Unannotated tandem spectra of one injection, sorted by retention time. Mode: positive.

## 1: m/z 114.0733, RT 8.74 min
|m/z|intensidade|
|:---|:---|
|71.029|92|
|72.081|79|
|72.937|999|
|73.047|177|
|80.034|47|
|90.948|670|
|91.057|765|
|108.958|173|

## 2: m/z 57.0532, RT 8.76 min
|m/z|intensidade|
|:---|:---|
|53.003|25|
|53.998|6|
|55.055|6|
|57.053|999|

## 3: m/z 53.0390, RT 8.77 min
|m/z|intensidade|
|:---|:---|
|50.015|18|
|51.023|76|
|53.039|999|

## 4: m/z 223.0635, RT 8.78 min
|m/z|intensidade|
|:---|:---|
|81.060|48|
|107.846|54|
|172.881|48|
|188.094|125|
|199.997|92|
|207.032|78|
|213.923|49|
|223.063|999|

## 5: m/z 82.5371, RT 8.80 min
|m/z|intensidade|
|:---|:---|
|53.003|49|
|55.055|227|
|56.965|45|
|58.998|128|
|60.022|59|
|71.029|999|
|77.008|140|
|80.034|443|

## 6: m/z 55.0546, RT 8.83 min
|m/z|intensidade|
|:---|:---|
|51.023|19|
|53.003|187|
|53.039|369|
|55.055|999|

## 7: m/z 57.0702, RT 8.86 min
|m/z|intensidade|
|:---|:---|
|53.003|999|

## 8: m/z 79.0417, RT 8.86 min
|m/z|intensidade|
|:---|:---|
|52.031|84|
|53.003|532|
|55.018|165|
|56.965|384|
|67.510|95|
|71.013|23|
|76.515|82|
|79.042|999|

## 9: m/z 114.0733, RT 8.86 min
|m/z|intensidade|
|:---|:---|
|71.029|88|
|72.081|73|
|72.937|999|
|73.047|189|
|80.034|46|
|90.948|641|
|91.057|812|
|108.958|164|

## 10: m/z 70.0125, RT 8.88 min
|m/z|intensidade|
|:---|:---|
|56.965|999|
|58.505|41|
|67.510|234|

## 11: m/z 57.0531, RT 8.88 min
|m/z|intensidade|
|:---|:---|
|53.003|25|
|55.054|7|
|57.053|999|

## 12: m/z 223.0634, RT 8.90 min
|m/z|intensidade|
|:---|:---|
|176.981|169|
|199.998|261|
|204.972|148|
|223.063|999|

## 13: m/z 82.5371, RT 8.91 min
|m/z|intensidade|
|:---|:---|
|53.003|51|
|55.055|233|
|58.998|117|
|60.022|73|
|69.027|45|
|71.029|999|
|77.008|138|
|80.034|458|
|80.058|58|

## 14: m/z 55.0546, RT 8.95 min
|m/z|intensidade|
|:---|:---|
|53.003|186|
|53.039|380|
|55.055|999|

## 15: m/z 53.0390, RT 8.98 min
|m/z|intensidade|
|:---|:---|
|50.015|18|
|51.023|79|
|53.039|999|

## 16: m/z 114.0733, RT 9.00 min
|m/z|intensidade|
|:---|:---|
|71.029|71|
|72.081|87|
|72.937|999|
|73.047|227|
|90.948|636|
|91.057|841|
|108.958|178|

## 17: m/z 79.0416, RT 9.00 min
|m/z|intensidade|
|:---|:---|
|51.023|24|
|52.031|89|
|53.003|528|
|54.010|22|
|55.018|160|
|56.965|372|
|67.510|67|
|76.515|88|
|79.042|999|

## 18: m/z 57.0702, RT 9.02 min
|m/z|intensidade|
|:---|:---|
|53.003|999|
|53.998|248|

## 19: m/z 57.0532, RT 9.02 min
|m/z|intensidade|
|:---|:---|
|53.003|24|
|57.053|999|

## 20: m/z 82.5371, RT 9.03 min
|m/z|intensidade|
|:---|:---|
|53.003|50|
|55.055|263|
|56.965|41|
|58.998|111|
|60.022|75|
|62.024|44|
|71.029|999|
|77.008|112|
|80.034|419|

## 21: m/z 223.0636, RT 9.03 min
|m/z|intensidade|
|:---|:---|
|60.054|109|
|177.043|585|
|223.063|999|

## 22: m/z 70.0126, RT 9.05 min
|m/z|intensidade|
|:---|:---|
|56.965|999|
|67.510|192|

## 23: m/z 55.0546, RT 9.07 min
|m/z|intensidade|
|:---|:---|
|53.003|180|
|53.039|393|
|55.055|999|

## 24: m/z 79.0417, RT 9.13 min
|m/z|intensidade|
|:---|:---|
|51.023|25|
|52.031|94|
|53.003|487|
|55.018|157|
|56.965|359|
|67.510|79|
|76.515|95|
|79.042|999|

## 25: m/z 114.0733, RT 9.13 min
|m/z|intensidade|
|:---|:---|
|71.029|108|
|72.081|86|
|72.937|994|
|73.047|233|
|80.034|53|
|90.948|656|
|91.057|999|
|108.958|164|

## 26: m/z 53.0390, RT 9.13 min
|m/z|intensidade|
|:---|:---|
|50.016|19|
|51.023|94|
|53.039|999|

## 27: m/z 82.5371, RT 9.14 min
|m/z|intensidade|
|:---|:---|
|55.055|252|
|56.965|50|
|58.998|120|
|59.999|42|
|60.022|60|
|69.027|42|
|71.029|999|
|77.009|98|
|80.034|394|

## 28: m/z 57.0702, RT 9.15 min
|m/z|intensidade|
|:---|:---|
|53.003|999|

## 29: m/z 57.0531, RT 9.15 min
|m/z|intensidade|
|:---|:---|
|53.002|22|
|57.053|999|

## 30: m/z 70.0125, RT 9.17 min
|m/z|intensidade|
|:---|:---|
|56.965|999|
|67.510|264|

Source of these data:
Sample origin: Homo sapiens
Sample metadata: material: plasma; method: LC-MS/MS positive, data-dependent MS2 setting IE0
Dataset: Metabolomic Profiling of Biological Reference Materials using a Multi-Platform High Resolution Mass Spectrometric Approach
